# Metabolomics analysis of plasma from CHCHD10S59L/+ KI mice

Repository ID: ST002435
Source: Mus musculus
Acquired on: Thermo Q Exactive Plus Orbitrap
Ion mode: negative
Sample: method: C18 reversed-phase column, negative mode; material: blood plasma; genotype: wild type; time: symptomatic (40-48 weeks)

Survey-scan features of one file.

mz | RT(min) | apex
367.011 | 1.57 | 8.3e5
368.009 | 1.58 | 7.3e5
118.926 | 1.58 | 4.7e5
209.833 | 1.58 | 4.3e5
222.811 | 1.58 | 5.2e5
198.808 | 1.58 | 4.1e5
133.050 | 1.58 | 2.6e5
217.865 | 1.58 | 2.5e5
207.836 | 1.59 | 1.2e6
356.007 | 1.59 | 2.8e5
164.835 | 1.59 | 2.7e5
114.933 | 1.60 | 8.2e5
161.849 | 1.60 | 2.8e5
244.963 | 1.60 | 2.7e5
199.072 | 1.60 | 2.3e5
99.924 | 1.60 | 4.4e5
262.929 | 1.60 | 3.4e5
185.993 | 1.60 | 3.2e5
311.884 | 1.60 | 3.0e5
177.040 | 1.60 | 2.5e5
270.979 | 1.60 | 2.4e5
277.843 | 1.60 | 2.0e5
313.881 | 1.60 | 1.9e5
272.958 | 1.61 | 7.8e5
261.851 | 1.61 | 2.8e5
275.846 | 1.61 | 2.4e5
292.871 | 1.61 | 9.4e5
196.022 | 1.61 | 3.2e5
309.990 | 1.61 | 2.5e5
219.077 | 1.62 | 3.0e5
152.022 | 1.62 | 2.7e5
279.060 | 1.62 | 2.2e5
108.019 | 1.62 | 2.5e5
286.882 | 1.62 | 2.3e5
99.924 | 1.63 | 5.4e5
257.078 | 1.63 | 2.7e5
254.897 | 1.63 | 2.2e5
155.865 | 1.63 | 4.7e5
252.900 | 1.63 | 3.4e5
315.050 | 1.63 | 2.9e5
152.029 | 1.64 | 1.0e6
371.001 | 1.64 | 4.9e5
441.084 | 1.64 | 3.2e5
157.900 | 1.64 | 2.5e5
308.099 | 1.64 | 2.3e5
164.011 | 1.64 | 2.2e5
196.028 | 1.64 | 3.2e5
250.952 | 1.64 | 2.4e5
348.018 | 1.64 | 1.1e6
358.047 | 1.64 | 7.2e5
443.137 | 1.64 | 3.9e5
174.828 | 1.64 | 3.4e5
254.952 | 1.65 | 3.6e5
331.072 | 1.65 | 2.7e5
430.068 | 1.65 | 2.6e5
216.944 | 1.65 | 9.5e5
292.926 | 1.65 | 7.8e5
99.924 | 1.65 | 6.3e5
155.865 | 1.65 | 5.5e5
135.894 | 1.65 | 5.5e5
246.935 | 1.65 | 4.1e5
256.949 | 1.65 | 2.3e5
153.868 | 1.66 | 1.0e6
290.929 | 1.66 | 7.4e5
298.974 | 1.66 | 3.9e5
268.044 | 1.66 | 3.7e5
220.003 | 1.66 | 3.4e5
294.923 | 1.66 | 3.0e5
412.061 | 1.66 | 2.8e5
132.899 | 1.66 | 2.5e5
235.919 | 1.66 | 2.2e5
347.031 | 1.66 | 4.0e5
337.003 | 1.66 | 3.9e5
301.026 | 1.66 | 3.2e5
360.099 | 1.66 | 3.0e5
432.120 | 1.67 | 4.0e5
257.028 | 1.67 | 2.8e5
119.022 | 1.67 | 2.7e5
334.951 | 1.67 | 2.3e5
99.007 | 1.67 | 7.2e5
287.958 | 1.67 | 4.3e5
406.105 | 1.67 | 2.4e5
261.942 | 1.68 | 7.1e5
259.963 | 1.68 | 2.5e5
321.016 | 1.68 | 2.2e5
256.105 | 1.68 | 7.1e5
251.913 | 1.68 | 4.8e5
243.881 | 1.68 | 6.5e5
118.926 | 1.68 | 4.6e5
98.955 | 1.69 | 4.3e5
281.855 | 1.70 | 3.8e5
326.972 | 1.70 | 2.0e5
160.061 | 1.70 | 3.7e5
99.924 | 1.73 | 4.8e5
145.013 | 1.73 | 4.2e5
215.886 | 1.74 | 4.9e5
99.924 | 1.75 | 4.7e5
235.072 | 1.75 | 3.9e5
127.869 | 1.76 | 1.9e5
307.178 | 1.77 | 2.6e5
